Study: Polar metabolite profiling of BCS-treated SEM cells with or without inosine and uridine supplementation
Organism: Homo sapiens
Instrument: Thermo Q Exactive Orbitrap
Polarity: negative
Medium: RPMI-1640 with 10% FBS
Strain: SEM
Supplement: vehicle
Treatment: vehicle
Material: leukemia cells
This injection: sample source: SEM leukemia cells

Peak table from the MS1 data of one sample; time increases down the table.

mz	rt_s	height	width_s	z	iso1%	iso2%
320.043	383	9.3e5	15	-	-	-
476.085	383	5.1e5	17	1	38	-
193.025	383	4.9e5	14	-	-	-
217.036	383	3.4e5	35	-	-	-
153.990	383	2.0e5	10	-	-	-
137.106	383	1.7e5	5	-	-	-
395.756	383	1.4e5	8	-	-	-
154.997	383	1.4e5	7	-	-	-
87.009	384	1.2e6	18	-	-	-
405.048	384	1.1e6	24	-	-	-
215.020	384	9.7e5	16	-	-	-
295.885	384	3.2e5	40	-	-	-
421.054	384	3.0e5	13	-	-	-
398.058	384	2.2e5	10	-	-	-
608.975	384	2.1e5	30	-	-	-
531.116	384	1.9e5	14	-	-	-
214.036	384	1.4e5	10	-	-	-
340.204	384	1.4e5	28	-	-	-
379.978	385	2.5e5	32	-	-	-
112.013	385	2.2e5	25	-	-	-
422.996	385	2.0e5	52	-	-	-
576.110	385	2.0e5	12	-	-	-
574.110	385	1.9e5	10	-	-	-
440.086	385	1.8e5	13	-	-	-
453.089	385	1.7e5	13	-	-	-
143.036	385	1.7e5	17	-	-	-
191.057	385	1.5e5	19	-	-	-
207.030	385	1.4e5	19	-	-	-
719.037	386	3.0e5	29	-	-	-
395.995	386	2.6e5	12	-	-	-
520.075	386	1.9e5	13	-	-	-
475.088	386	1.6e5	19	-	-	-
95.014	386	1.3e5	14	-	-	-
411.047	386	1.3e5	13	-	-	-
110.992	387	1.4e6	8	-	-	-
395.166	387	4.0e5	8	-	-	-
419.064	387	3.1e5	20	-	-	-
306.967	387	2.9e5	9	-	-	-
199.991	387	2.2e5	20	-	-	-
707.143	387	2.1e5	15	-	-	-
107.992	387	2.0e5	19	-	-	-
605.003	387	1.8e5	23	-	-	-
364.052	387	1.7e5	12	-	-	-
367.006	387	1.6e5	30	-	-	-
821.577	387	1.4e5	29	-	-	-
198.987	387	1.1e5	10	-	-	-
505.064	388	1.4e6	19	1	18	-
277.943	388	1.2e6	5	-	-	-
245.971	388	1.2e6	7	-	-	-
625.950	388	1.0e6	22	1	31	15
410.960	388	9.9e5	5	-	-	-
575.106	388	5.4e5	16	-	-	-
242.177	388	3.9e5	31	-	-	-
234.034	388	3.2e5	21	-	-	-
422.003	388	3.1e5	29	-	-	-
182.996	388	1.8e5	28	-	-	-
129.094	388	8.6e4	21	-	-	-
325.184	389	1.1e6	87	-	-	-
339.200	389	6.7e5	76	-	-	-
331.048	389	4.4e5	28	-	-	-
479.085	389	4.0e5	23	-	-	-
504.067	389	3.8e5	13	-	-	-
424.053	389	3.7e5	17	-	-	-
297.883	389	2.8e5	27	-	-	-
347.026	389	2.7e5	24	-	-	-
379.007	389	2.4e5	15	-	-	-
391.069	389	1.7e5	16	-	-	-
335.062	389	1.3e5	16	-	-	-
347.043	389	1.2e5	20	-	-	-
121.000	389	1.2e5	22	-	-	-
131.036	391	8.1e5	15	-	-	-
335.016	391	1.3e5	21	-	-	-
487.054	391	1.1e5	8	-	-	-
249.025	391	1.0e5	16	-	-	-
124.989	391	9.4e4	6	-	-	-
87.009	392	1.4e6	5	-	-	-
145.015	392	1.2e6	10	-	-	-
257.030	392	3.7e5	19	-	-	-
110.026	392	2.8e5	39	-	-	-
157.015	392	1.1e5	7	-	-	-
219.015	392	9.8e4	12	-	-	-
432.046	392	9.1e4	8	-	-	-
249.062	393	2.9e5	20	-	-	-
183.031	393	2.7e5	27	-	-	-
122.026	393	2.4e5	44	-	-	-
382.063	393	2.0e5	22	-	-	-
173.046	393	1.9e5	17	-	-	-
517.211	393	1.2e5	10	-	-	-
131.000	393	1.2e5	14	-	-	-
237.125	393	1.0e5	10	-	-	-
212.076	394	4.4e5	79	-	-	-
390.049	394	2.9e5	25	-	-	-
584.976	394	2.6e5	17	-	-	-
291.008	394	1.7e5	15	-	-	-
229.036	394	1.4e5	25	-	-	-
503.084	394	1.2e5	8	-	-	-
409.025	394	1.0e5	9	-	-	-
441.052	394	9.0e4	12	-	-	-
237.062	394	7.2e4	6	-	-	-
425.057	395	4.3e5	13	1	28	70
433.043	395	3.1e5	12	-	-	-
223.046	395	1.9e5	24	-	-	-
253.093	395	1.6e5	10	-	-	-
127.041	395	1.4e5	15	-	-	-
451.089	395	1.2e5	17	-	-	-
389.073	395	1.2e5	17	-	-	-
287.052	396	6.1e5	15	-	-	-
71.014	396	4.8e5	8	-	-	-
395.015	396	1.9e5	12	-	-	-
136.042	396	1.9e5	14	-	-	-
330.051	396	1.6e5	15	-	-	-
381.989	396	1.5e5	15	-	-	-
210.034	396	1.3e5	22	-	-	-
251.077	396	1.3e5	15	-	-	-
122.087	396	1.3e5	16	-	-	-
129.057	396	1.1e5	10	-	-	-
345.027	396	1.1e5	17	-	-	-
251.997	396	1.1e5	12	-	-	-
521.059	396	1.0e5	9	-	-	-
173.083	398	3.3e5	16	-	-	-
331.067	398	2.4e5	19	-	-	-
325.998	398	2.0e5	19	-	-	-
402.060	398	1.1e5	14	-	-	-
87.009	399	1.5e6	13	-	-	-
228.993	399	3.6e5	16	-	-	-
191.040	399	2.7e5	26	-	-	-
407.063	399	2.1e5	12	-	-	-
396.067	399	2.0e5	10	-	-	-
393.048	399	1.6e5	9	-	-	-
153.032	399	1.1e5	10	-	-	-
849.610	399	7.4e4	7	-	-	-
226.997	400	1.1e6	20	-	-	-
267.072	400	1.4e5	17	-	-	-
419.082	400	8.8e4	6	-	-	-
401.057	401	5.8e5	28	-	-	-
111.021	401	2.6e5	15	-	-	-
820.574	401	1.9e5	68	-	-	-
381.032	401	1.8e5	29	-	-	-
100.986	401	1.8e5	28	-	-	-
377.072	401	1.7e5	22	-	-	-
410.075	401	1.3e5	10	-	-	-
509.095	401	1.2e5	8	-	-	-
85.004	401	1.2e5	26	-	-	-
96.009	401	1.0e5	19	-	-	-
395.063	402	1.3e6	9	-	-	-
88.004	402	1.2e6	23	-	-	-
350.054	402	5.2e5	19	-	-	-
245.971	402	5.0e5	5	-	-	-
162.042	402	4.7e5	39	-	-	-
394.068	402	4.3e5	10	-	-	-
352.057	402	4.1e5	52	-	-	-
413.074	402	4.0e5	10	-	-	-
378.048	402	3.9e5	16	-	-	-
433.079	402	3.5e5	24	-	-	-
408.059	402	3.0e5	23	-	-	-
641.017	402	2.8e5	16	-	-	-
399.095	402	2.3e5	8	-	-	-
86.025	402	2.0e5	50	-	-	-
465.105	402	1.9e5	9	-	-	-
379.068	402	1.8e5	13	-	-	-
95.980	402	1.6e5	39	-	-	-
205.160	402	1.6e5	44	-	-	-
352.069	402	1.6e5	17	-	-	-
448.078	402	1.5e5	15	-	-	-
404.088	402	1.2e5	13	-	-	-
321.063	402	1.1e5	10	-	-	-
365.053	403	9.5e5	13	1	13	-
277.037	403	6.1e5	13	-	-	-
167.022	403	5.0e5	12	-	-	-
449.074	403	4.8e5	29	1	22	-
71.014	403	4.4e5	7	-	-	-
380.064	403	2.6e5	8	-	-	-
467.085	403	2.2e5	21	-	-	-
354.057	403	2.0e5	7	-	-	-
379.088	403	1.6e5	31	-	-	-
351.074	403	1.4e5	7	-	-	-
432.082	403	1.2e5	10	-	-	-
412.078	403	1.1e5	8	-	-	-
86.033	403	7.4e4	7	-	-	-
369.085	405	3.8e5	9	-	-	-
383.064	405	2.0e5	13	-	-	-
351.038	405	1.6e5	15	-	-	-
334.058	405	1.2e5	15	-	-	-
249.042	406	9.6e5	14	-	-	-
405.084	406	4.3e5	19	-	-	-
201.052	406	2.7e5	21	-	-	-
239.004	406	1.2e5	9	-	-	-
397.007	406	1.2e5	8	-	-	-
117.021	407	7.1e5	23	-	-	-
366.073	407	7.0e5	15	-	-	-
477.069	407	4.1e5	55	-	-	-
363.093	407	1.6e5	15	-	-	-
362.053	407	1.3e5	26	-	-	-
421.079	407	1.1e5	14	-	-	-
96.977	407	9.1e4	16	-	-	-
75.009	408	1.5e6	7	-	-	-
99.009	408	1.5e6	12	-	-	-
88.004	408	9.5e5	6	-	-	-
248.046	408	3.0e5	13	-	-	-
364.057	408	3.0e5	10	-	-	-
